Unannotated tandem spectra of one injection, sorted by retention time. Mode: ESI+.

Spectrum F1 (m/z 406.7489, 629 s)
Very strong: m/z 184.0756
Strong: m/z 335.1722
Medium: m/z 125.0029, 157.1249, 174.9894, 192.9814, 211.0197, 232.1685, 252.9538, 257.2394, 263.2525, 266.2916, 336.0670, 336.1553

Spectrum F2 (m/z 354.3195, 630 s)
Very strong: m/z 331.3030
Strong: m/z 354.3219
Medium: m/z 75.0283, 77.0067, 95.0183, 99.0636, 101.0442, 113.0790, 117.0741, 313.2936, 314.2971, 332.3032, 349.3137, 350.3209

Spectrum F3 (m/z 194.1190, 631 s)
Very strong: m/z 194.1189
Strong: m/z 135.0449
Medium: m/z 83.0249, 97.1047, 109.9600, 133.0634, 170.9763, 172.9801
Weak: m/z 95.0095

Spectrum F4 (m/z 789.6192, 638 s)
Very strong: m/z 184.0749
Medium: m/z 125.0013, 185.0763, 785.5904, 786.5990, 787.6079, 789.6221

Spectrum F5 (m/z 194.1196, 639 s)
Very strong: m/z 194.1174
Strong: m/z 135.0473
Medium: m/z 135.0861, 153.9381, 172.9930
Weak: m/z 107.9642, 169.9498

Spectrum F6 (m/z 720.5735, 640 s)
Very strong: m/z 184.0749
Medium: m/z 124.9980, 189.0636, 227.0417, 237.0610, 239.2376, 304.2264, 433.2005, 444.2187, 577.5189, 577.6483, 615.0301, 672.0191, 720.5786

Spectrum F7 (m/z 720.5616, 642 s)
Very strong: m/z 184.0724
Strong: m/z 125.0018, 577.5231, 720.5588
Medium: m/z 131.0726, 136.1166, 163.0179, 169.0758, 185.0771, 185.9962, 317.1719, 504.2691, 578.5248, 718.5236

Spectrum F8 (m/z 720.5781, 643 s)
Very strong: m/z 184.0746
Medium: m/z 81.0724, 86.0965, 185.0782, 577.5191, 641.1030
Weak: m/z 83.0889, 121.0996, 133.0868, 178.1226, 313.0632, 454.3084, 514.7087, 718.6298

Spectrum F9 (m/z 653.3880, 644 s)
Very strong: m/z 653.3908
Strong: m/z 184.0756
Medium: m/z 86.0980, 99.0456, 113.1355, 159.0145, 180.9864, 248.8349, 306.1743, 410.2473, 427.1218, 478.3467, 639.3828, 651.3509

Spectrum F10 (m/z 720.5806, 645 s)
Very strong: m/z 184.0742
Strong: m/z 720.5887
Medium: m/z 151.1471, 181.0838, 185.0726, 204.0878, 215.0295, 313.2817, 358.8466, 520.3328, 538.7866, 577.5238, 579.5073, 591.7759

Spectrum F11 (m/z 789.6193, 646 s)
Very strong: m/z 184.0750
Medium: m/z 125.0021, 185.0775, 785.5902, 786.5995, 787.6028, 789.6177

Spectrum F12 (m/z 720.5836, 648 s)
Very strong: m/z 184.0751
Medium: m/z 83.0921, 125.0002, 145.0195, 185.0736, 205.0882, 216.9589, 312.0961, 393.2928, 420.7922, 526.7222, 577.5247, 685.4005, 720.5774

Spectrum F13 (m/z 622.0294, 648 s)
Very strong: m/z 622.0289
Medium: m/z 212.9155, 246.9212, 393.9707, 540.0052, 558.0175
Weak: m/z 227.9243, 254.9248, 267.9400, 289.9455, 331.9527, 351.9604, 413.9794, 477.9848

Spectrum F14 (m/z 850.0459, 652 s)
Very strong: m/z 807.9976
Strong: m/z 184.0738
Medium: m/z 262.8183, 263.2376, 295.2249, 299.9261, 471.9712, 478.3310, 502.3341, 589.5190, 675.9819, 808.9928, 848.4501, 850.0430

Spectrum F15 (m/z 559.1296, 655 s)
Very strong: m/z 559.1372
Strong: m/z 123.0752, 478.3340
Medium: m/z 135.0550, 181.0853, 210.1173, 229.0234, 253.1817, 255.1224, 357.0709, 358.0726, 374.0912, 501.3799, 536.4880

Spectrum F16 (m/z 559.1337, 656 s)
Very strong: m/z 559.1310
Medium: m/z 223.0655, 225.0435, 227.0432, 282.0562, 355.0717, 371.1180, 373.1010
Weak: m/z 113.0632, 169.0844, 242.2514, 254.0398, 357.0533, 392.7813

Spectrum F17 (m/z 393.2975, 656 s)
Very strong: m/z 393.2935
Medium: m/z 97.0680, 127.0384, 138.9923, 225.0486, 247.1748, 251.0194, 296.1454, 333.0991, 335.0954, 348.9583, 359.7769, 389.1679, 391.3308

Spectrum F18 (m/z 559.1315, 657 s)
Very strong: m/z 559.1284
Medium: m/z 373.1056
Weak: m/z 184.0791, 209.0274, 223.0696, 252.9673, 281.0517, 282.0558, 285.0480, 337.2094, 356.0718, 372.1247, 413.1278, 514.7729

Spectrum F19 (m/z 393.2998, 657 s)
Very strong: m/z 393.2997
Strong: m/z 123.0807, 184.0716
Medium: m/z 95.0622, 185.0778, 185.1301, 199.0183, 224.1342, 231.1785, 260.1514, 281.1739, 307.1592, 359.2784, 368.2865

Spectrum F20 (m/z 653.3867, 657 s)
Very strong: m/z 653.3853
Strong: m/z 184.0744
Medium: m/z 113.0734, 152.0032, 337.1707, 337.1994, 366.1956, 387.7977, 431.1116, 497.2646, 506.1254, 583.6609, 650.4312, 650.4797

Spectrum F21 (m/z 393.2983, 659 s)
Very strong: m/z 393.2999
Medium: m/z 149.0261, 165.0202, 167.0378, 179.0899, 184.0773, 185.0835, 212.1607, 214.9127, 229.0524, 264.2538, 281.1702, 349.1899, 350.2826

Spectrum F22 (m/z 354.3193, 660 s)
Very strong: m/z 331.3036, 354.3181
Strong: m/z 313.2941, 332.3046
Medium: m/z 77.0076, 99.0624, 103.0576, 113.0760, 117.0751, 131.0913, 147.0838, 314.2951, 333.3044, 349.3161

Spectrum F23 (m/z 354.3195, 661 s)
Very strong: m/z 331.3033
Strong: m/z 313.2944, 354.3193
Medium: m/z 77.0060, 95.0159, 99.0643, 113.0785, 129.0776, 131.0900, 295.2786, 314.2927, 332.3084, 349.3171
Weak: m/z 296.2859

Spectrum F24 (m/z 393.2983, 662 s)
Very strong: m/z 393.2947
Strong: m/z 125.0006, 359.7830
Medium: m/z 107.0843, 109.0684, 126.0079, 149.0239, 176.9711, 184.0752, 247.1009, 299.1924, 307.1561, 368.7980, 391.1855

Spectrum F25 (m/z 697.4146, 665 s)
Very strong: m/z 697.4187
Medium: m/z 170.9456, 184.0771, 271.1525, 283.1253, 327.1428, 341.1692, 359.1707, 379.1659, 477.7380, 542.4592, 681.4940, 695.1055, 695.3430

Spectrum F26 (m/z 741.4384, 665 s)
Very strong: m/z 184.0738, 603.5372
Strong: m/z 604.5432
Medium: m/z 99.1166, 109.1062, 125.0011, 264.2705, 381.3059, 478.3332, 741.4387
Weak: m/z 83.0888, 153.1295, 253.1754, 306.2812

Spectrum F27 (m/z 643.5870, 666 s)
Very strong: m/z 643.5854
Strong: m/z 137.0120
Medium: m/z 128.9793, 154.0051, 154.9967, 170.9950, 171.0236, 218.0614, 245.0664, 259.1617, 267.1230, 314.9965, 428.0987, 641.3668

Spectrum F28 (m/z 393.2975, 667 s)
Very strong: m/z 393.2994
Strong: m/z 184.0724
Medium: m/z 136.0099, 209.0752, 214.1219, 220.0351, 226.9712, 303.0822, 332.2227, 354.1881, 355.1901, 367.1969, 368.7787, 391.2386

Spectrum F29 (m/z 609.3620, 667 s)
Very strong: m/z 97.0661, 117.9597, 181.0006, 193.1201
Strong: m/z 123.0439, 155.0034, 227.1254, 232.0904, 235.1305, 251.0275, 279.1281, 286.6836, 383.1356, 607.2635

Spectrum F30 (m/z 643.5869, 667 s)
Very strong: m/z 643.5896
Strong: m/z 137.0096
Medium: m/z 95.0877, 110.0487, 121.0143, 171.0173, 192.0769, 333.2831, 341.7709, 426.2197, 478.3252, 602.4737, 640.4182, 641.3608

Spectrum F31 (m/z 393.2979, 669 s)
Very strong: m/z 393.2983
Strong: m/z 184.0748
Medium: m/z 180.0851, 197.0896, 199.0001, 201.0378, 217.9834, 250.2549, 255.8442, 287.7915, 353.2853, 372.2290, 385.3287, 391.2262

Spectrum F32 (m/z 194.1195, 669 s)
Very strong: m/z 194.1191
Strong: m/z 135.0450
Medium: m/z 100.9731, 150.1007, 154.9646, 172.9819, 176.1009, 190.9905

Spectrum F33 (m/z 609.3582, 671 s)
Very strong: m/z 609.3632
Medium: m/z 139.1533, 208.9683, 211.0561, 235.0699, 263.1215, 337.2148, 339.1581, 422.7546, 423.2059, 465.2078, 571.1531, 573.4373, 607.3265

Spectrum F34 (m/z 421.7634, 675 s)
Very strong: m/z 337.1691, 339.1613
Strong: m/z 99.0808, 163.0172, 184.0772, 185.0072, 255.0734, 335.1443, 335.1748, 338.1665, 341.1800, 349.7567, 400.2631, 421.7607

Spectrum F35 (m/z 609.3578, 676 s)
Very strong: m/z 609.3640
Strong: m/z 506.3633
Medium: m/z 82.9463, 97.0657, 123.0812, 223.0950, 227.0291, 330.2267, 337.1669, 339.1621, 355.0800, 543.9873, 561.7402, 599.0619

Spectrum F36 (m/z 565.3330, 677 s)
Very strong: m/z 565.3392
Medium: m/z 144.9939, 153.0026, 193.0908, 195.9352, 215.0521, 219.1009, 227.0943, 337.2017, 350.9905, 427.2379, 434.2974, 445.2276, 491.1923

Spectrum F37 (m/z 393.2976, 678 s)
Very strong: m/z 393.2995
Strong: m/z 184.0750
Medium: m/z 86.0960, 150.0290, 169.0490, 194.1896, 210.0892, 221.1122, 265.1833, 281.1842, 333.1857, 350.7878, 367.2149, 368.2861

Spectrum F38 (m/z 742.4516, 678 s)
Very strong: m/z 184.0750
Strong: m/z 603.5361
Medium: m/z 204.0871, 264.2719, 604.5419
Weak: m/z 95.0861, 125.0021, 205.0889, 306.2858, 581.2797

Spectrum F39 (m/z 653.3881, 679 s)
Very strong: m/z 653.3861
Medium: m/z 121.1095, 184.0742, 202.0806, 227.0937, 237.1088, 297.1333, 325.1385, 330.0925, 383.0914, 395.2137, 459.1348, 611.9539, 650.4352

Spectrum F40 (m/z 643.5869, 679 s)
Very strong: m/z 643.5795
Strong: m/z 121.0124, 137.0152, 641.3984
Medium: m/z 224.1069, 269.1026, 283.0881, 351.1404, 424.2509, 434.2959, 477.1535, 533.5778, 587.9037, 641.3223

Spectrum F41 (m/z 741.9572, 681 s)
Very strong: m/z 184.0747
Strong: m/z 603.5353
Medium: m/z 125.0027, 186.0788, 204.0896, 264.2700, 478.3235, 604.5324
Weak: m/z 123.1181, 126.0566, 138.0564, 421.7943

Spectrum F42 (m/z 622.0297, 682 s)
Very strong: m/z 622.0293
Medium: m/z 540.0082, 558.0095
Weak: m/z 229.9171, 245.9346, 289.9418, 290.0112, 290.9260, 351.9597, 393.9704, 413.9770, 415.9729, 455.9853, 475.9888

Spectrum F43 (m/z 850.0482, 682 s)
Very strong: m/z 184.0757, 808.0055
Strong: m/z 809.0065, 850.0480
Medium: m/z 146.9795, 185.0775, 227.9281, 319.9339, 355.0643, 478.3250, 502.3280, 675.9885, 813.1576, 847.6431

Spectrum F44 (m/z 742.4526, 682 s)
Very strong: m/z 184.0740
Strong: m/z 603.5357
Medium: m/z 84.0480, 86.0983, 125.0020, 167.0321, 263.2444, 264.2726, 604.5298, 742.4435
Weak: m/z 204.0942, 221.1198, 265.2716, 412.7805

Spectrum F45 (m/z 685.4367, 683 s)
Very strong: m/z 353.2849, 685.4287
Medium: m/z 184.0704, 197.0914, 221.1289, 237.1367, 251.9768, 277.1418, 444.2584, 445.1165, 517.5228, 523.4233, 681.4675, 683.4092

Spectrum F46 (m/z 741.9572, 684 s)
Very strong: m/z 184.0744
Strong: m/z 603.5350
Medium: m/z 125.0003, 204.0805, 215.0580, 264.2705, 478.3311, 604.5383
Weak: m/z 109.1041, 205.0883, 209.0908, 290.0948, 291.0901, 306.2813

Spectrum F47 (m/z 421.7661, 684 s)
Very strong: m/z 86.0969, 184.0746, 337.1768
Strong: m/z 125.0011, 137.0587, 171.0021, 181.0278, 334.1754, 338.1753, 339.1594, 340.1931, 400.2642, 419.2116, 419.7385

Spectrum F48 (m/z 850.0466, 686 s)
Very strong: m/z 184.0746
Strong: m/z 807.9962
Medium: m/z 124.9984, 185.0781, 245.9398, 275.9770, 306.1674, 344.9320, 478.3250, 503.3431, 575.4809, 809.0005, 850.0367
Weak: m/z 167.9398

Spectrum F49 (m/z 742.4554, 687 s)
Very strong: m/z 184.0744
Strong: m/z 603.5400
Medium: m/z 125.0024, 204.0843, 264.2704, 604.5389
Weak: m/z 86.0990, 95.0894, 239.0941, 265.2797, 272.0820, 290.0835, 478.3290, 630.6306

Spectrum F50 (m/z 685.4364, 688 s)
Very strong: m/z 685.4312
Medium: m/z 195.0977, 262.2546, 290.1828, 291.1880, 339.0969, 355.1556, 541.1827, 563.2655, 597.9655, 673.3077, 683.3258
Weak: m/z 266.8989, 337.2009

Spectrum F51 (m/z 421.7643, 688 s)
Very strong: m/z 133.0055, 167.0061, 184.0744, 189.0084, 337.1875, 339.1671
Strong: m/z 109.1023, 167.0417, 184.9872, 227.1104, 243.1063, 260.0248, 335.1157, 337.1658

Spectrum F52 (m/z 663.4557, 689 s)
Very strong: m/z 495.2692, 607.3918
Strong: m/z 184.0727, 327.0786, 383.1431, 439.2032, 440.2138, 663.4507
Medium: m/z 137.0122, 195.1031, 321.1465, 496.2634, 551.3245, 552.3307

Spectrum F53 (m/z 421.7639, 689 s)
Very strong: m/z 184.0724, 337.1680
Strong: m/z 85.1014, 86.0991, 124.0915, 125.0010, 156.9906, 184.9888, 189.0022, 191.0162, 225.0379, 307.1554, 334.1723, 421.7638

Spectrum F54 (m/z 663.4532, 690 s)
Very strong: m/z 327.0776, 439.2051, 495.2711, 663.4493
Strong: m/z 121.0154, 383.1344, 496.2674, 551.3315, 607.3864, 608.3908
Medium: m/z 440.2123, 441.2067, 609.4028, 643.5880

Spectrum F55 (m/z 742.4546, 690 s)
Very strong: m/z 184.0741
Medium: m/z 125.0001, 185.0778, 264.2678, 478.3286, 603.5353, 604.5339, 605.5555, 742.4446
Weak: m/z 121.1043, 204.0885, 299.0671, 306.2776, 601.5307

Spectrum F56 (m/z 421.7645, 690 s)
Very strong: m/z 337.1689, 339.1625
Strong: m/z 113.0593, 163.0173, 184.0727, 189.0064
Medium: m/z 169.0157, 183.0369, 195.0357, 203.0342, 213.0239, 234.1257, 335.1725, 338.1689

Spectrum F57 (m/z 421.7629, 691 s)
Very strong: m/z 184.0762, 337.1691
Strong: m/z 86.0986, 237.1140, 256.0908, 336.1791
Medium: m/z 163.0176, 181.0232, 184.9873, 227.0460, 243.0419, 335.1769, 357.1943, 419.1913

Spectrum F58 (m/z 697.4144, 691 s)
Very strong: m/z 697.4161
Medium: m/z 141.0141, 147.0650, 178.9696, 238.1212, 256.1295, 287.1072, 295.1141, 337.1625, 359.2492, 430.4315, 675.6053, 693.6205, 695.5623

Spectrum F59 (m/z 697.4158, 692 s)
Very strong: m/z 697.4095
Medium: m/z 83.0854, 163.0690, 179.1017, 273.1311, 329.1599, 341.1537, 341.1797, 511.2491, 649.4048, 675.6353, 693.6177, 694.6276, 695.3571

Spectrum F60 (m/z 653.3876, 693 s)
Very strong: m/z 653.3862
Medium: m/z 109.0239, 123.0442, 137.0580, 155.1868, 179.0645, 184.0741, 185.0721, 264.2669, 277.1441, 311.1624, 488.3080, 650.4374, 651.5355

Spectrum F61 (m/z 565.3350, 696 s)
Very strong: m/z 565.3365
Medium: m/z 124.0834, 131.0718, 221.0785, 221.1223, 284.2966, 310.3102, 343.1892, 408.2621, 421.7574, 465.2391, 496.3718, 563.2798, 563.3829

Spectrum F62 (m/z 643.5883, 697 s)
Very strong: m/z 643.5857
Strong: m/z 137.0102, 171.0115
Medium: m/z 118.9992, 121.0169, 133.0850, 138.0096, 194.9955, 264.2724, 265.1109, 407.3068, 455.7257, 641.2929, 641.4213

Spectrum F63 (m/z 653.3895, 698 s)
Very strong: m/z 653.3844
Medium: m/z 184.0727, 225.0719, 249.1168, 264.2671, 351.1374, 520.2634, 650.4579
Weak: m/z 138.0640, 201.0841, 241.1659, 374.1762, 399.2424, 426.2104

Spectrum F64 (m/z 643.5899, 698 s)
Very strong: m/z 137.0114, 643.5859
Strong: m/z 121.0142, 153.0049, 184.0092, 185.0449, 222.1190, 282.2805, 391.3036
Medium: m/z 112.9850, 171.0142, 240.0911, 410.2310, 415.8727

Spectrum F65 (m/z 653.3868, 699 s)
Very strong: m/z 653.3882
Medium: m/z 86.0960, 181.0860, 184.0737, 185.0749, 209.0783, 221.1506, 243.1254, 264.2681, 309.1285, 334.6777, 343.1715, 381.2458, 490.3917

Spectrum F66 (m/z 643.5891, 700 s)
Very strong: m/z 137.0098, 643.5842
Strong: m/z 119.0017, 121.0161
Medium: m/z 123.0160, 134.0355, 147.1021, 151.0795, 205.0830, 221.1557, 338.1673, 367.2178, 509.2380, 641.4810

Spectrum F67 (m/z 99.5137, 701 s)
Very strong: m/z 97.0113
Strong: m/z 79.0009, 88.0054
Medium: m/z 81.0439, 98.0077

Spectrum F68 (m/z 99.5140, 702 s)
Very strong: m/z 89.0020, 97.0103
Strong: m/z 79.0010, 79.9973, 88.0075, 98.0080
Medium: m/z 89.0475, 91.0100

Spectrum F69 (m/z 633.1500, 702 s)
Very strong: m/z 633.1495
Medium: m/z 209.0329, 223.0634, 225.0446, 355.0785, 356.0666, 357.0686, 359.0334, 371.1049, 373.1082, 374.0985
Weak: m/z 235.1263, 301.0662, 431.0901

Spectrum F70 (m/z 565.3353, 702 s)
Very strong: m/z 565.3393
Medium: m/z 99.0633, 140.9858, 191.0052, 228.1414, 264.2694, 319.1929, 417.2259, 424.8053, 435.3053, 477.2653, 478.3311, 503.6707, 563.2659

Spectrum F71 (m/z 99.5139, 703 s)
Very strong: m/z 88.0055, 97.0107, 98.0084
Medium: m/z 79.0009, 79.9972, 93.0024

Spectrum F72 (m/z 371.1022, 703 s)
Very strong: m/z 285.0127, 355.0708, 356.0722
Strong: m/z 91.0578, 129.0575, 147.0663, 165.0639, 167.0603, 266.9992, 268.9830, 365.0310
Medium: m/z 97.1021, 131.0642, 299.0591

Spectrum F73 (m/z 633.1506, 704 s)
Very strong: m/z 633.1509
Medium: m/z 223.0618, 373.1067
Weak: m/z 149.0426, 268.0024, 301.0664, 356.0856, 371.0971, 372.0968, 374.0966, 445.1348, 447.1179, 631.3002, 631.4420

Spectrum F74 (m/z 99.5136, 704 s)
Very strong: m/z 97.0113
Strong: m/z 88.0043, 98.0077
Medium: m/z 79.9961

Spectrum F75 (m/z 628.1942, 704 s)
Very strong: m/z 223.0636, 266.9994, 355.0736, 371.0987, 445.1192
Strong: m/z 147.0631, 167.0570, 225.0435, 265.0175, 281.0536, 285.0117, 299.0655, 372.1002
Medium: m/z 287.0129

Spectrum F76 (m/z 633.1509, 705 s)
Very strong: m/z 633.1484
Medium: m/z 123.0822, 192.9966, 243.0048, 245.1363, 285.0171, 302.0352, 356.0700, 357.0801, 371.1974, 373.1042, 435.2847, 457.9489, 465.9841

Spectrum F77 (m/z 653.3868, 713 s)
Very strong: m/z 653.3904
Medium: m/z 132.0746, 184.0777, 264.2661, 632.6260
Weak: m/z 118.0844, 123.1183, 126.0218, 159.0783, 169.0447, 186.0880, 217.0996, 633.6483, 650.4073

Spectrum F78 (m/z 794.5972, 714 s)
Very strong: m/z 184.0750
Medium: m/z 125.0013, 185.0783, 790.6183, 794.5985
Weak: m/z 146.9844, 186.0760, 791.6379

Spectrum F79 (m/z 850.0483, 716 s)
Very strong: m/z 808.0025
Strong: m/z 184.0750
Medium: m/z 185.0767, 248.9141, 299.9266, 372.1147, 479.3351, 502.3380, 523.2927, 675.9737, 808.9976, 846.6241, 847.6395, 850.0554

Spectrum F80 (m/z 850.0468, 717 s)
Very strong: m/z 184.0743, 807.9998
Strong: m/z 809.0104
Medium: m/z 86.0988, 125.0018, 146.9854, 185.0771, 236.9659, 250.9159, 502.3270, 655.9390, 807.9390, 847.6172, 850.0465

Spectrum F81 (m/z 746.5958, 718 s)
Very strong: m/z 184.0742
Strong: m/z 603.5345
Medium: m/z 185.0751, 605.5485, 746.5866
Weak: m/z 125.0011, 194.0540, 277.1676, 438.8196, 604.5507, 743.3911, 743.5808, 744.5667

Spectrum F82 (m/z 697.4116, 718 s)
Very strong: m/z 697.4156
Medium: m/z 151.0757, 227.1268, 257.1370, 265.1131, 271.1148, 277.1524, 337.1584, 364.2595, 403.3775, 410.0405, 510.9821, 693.6233, 694.6116

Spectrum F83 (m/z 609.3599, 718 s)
Very strong: m/z 609.3600
Medium: m/z 101.0773, 112.0139, 123.0377, 130.1001, 167.1029, 198.0861, 229.1420, 295.1189, 298.1137, 310.3319, 337.1683, 537.2856, 607.3547

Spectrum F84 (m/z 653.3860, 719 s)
Very strong: m/z 653.3902
Medium: m/z 79.0534, 174.9913, 184.0740, 202.0879, 252.2699, 261.0055, 264.2699, 271.0675, 407.3113, 514.0449, 650.4453
Weak: m/z 118.0844, 128.0766

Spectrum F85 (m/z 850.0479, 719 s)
Very strong: m/z 184.0748, 808.0007
Strong: m/z 850.0502
Medium: m/z 122.0664, 175.9866, 245.9358, 248.9187, 478.3286, 502.3237, 675.9904, 809.0142, 809.9927, 846.5581, 846.6382

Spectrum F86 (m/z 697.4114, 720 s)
Very strong: m/z 697.4132
Medium: m/z 93.0712, 209.0863, 285.0074, 301.1590, 339.2905, 594.4009, 688.0773, 693.5836, 694.6252, 695.6085
Weak: m/z 123.1179, 353.0768, 642.1388

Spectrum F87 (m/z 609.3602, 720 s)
Very strong: m/z 609.3607
Medium: m/z 184.0704, 287.1103, 606.3951, 607.4099
Weak: m/z 99.0449, 141.9867, 151.0270, 191.0067, 371.0947, 590.0417, 606.4944, 607.3107, 607.5954

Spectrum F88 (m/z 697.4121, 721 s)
Very strong: m/z 697.4150
Medium: m/z 111.0281, 137.0588, 139.0727, 184.0712, 295.1523, 339.2909, 369.3622, 445.2697, 463.6857, 491.2437, 529.5967, 645.3885, 693.6116

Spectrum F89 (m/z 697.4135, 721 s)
Very strong: m/z 697.4123
Strong: m/z 339.2883
Medium: m/z 123.0123, 136.0817, 210.0883, 255.1265, 486.2470, 506.3889, 646.3806, 657.2985, 676.6099, 677.6099, 694.5934, 694.6344

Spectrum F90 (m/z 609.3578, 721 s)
Very strong: m/z 609.3632
Medium: m/z 99.0870, 147.0686, 165.0886, 171.1040, 184.0721, 196.1425, 240.9945, 267.1146, 471.0917, 477.1754, 544.0009, 590.5826, 607.3486

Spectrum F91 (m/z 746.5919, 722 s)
Very strong: m/z 184.0750
Medium: m/z 87.0579, 125.0018, 185.0757, 603.5392, 604.5522, 742.4535, 743.4426
Weak: m/z 123.1184, 208.0000, 218.9996, 443.2227, 744.4363, 744.5720

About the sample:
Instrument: maXis 4G
Study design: Plasma from portal vein and peripheral blood of germ-free and specific-pathogen-free mice was profiled to see how the gut microbiota shapes circulating metabolites such as bile acids. Each sample was run undiluted and at 10x dilution.
Run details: run type: blank
Data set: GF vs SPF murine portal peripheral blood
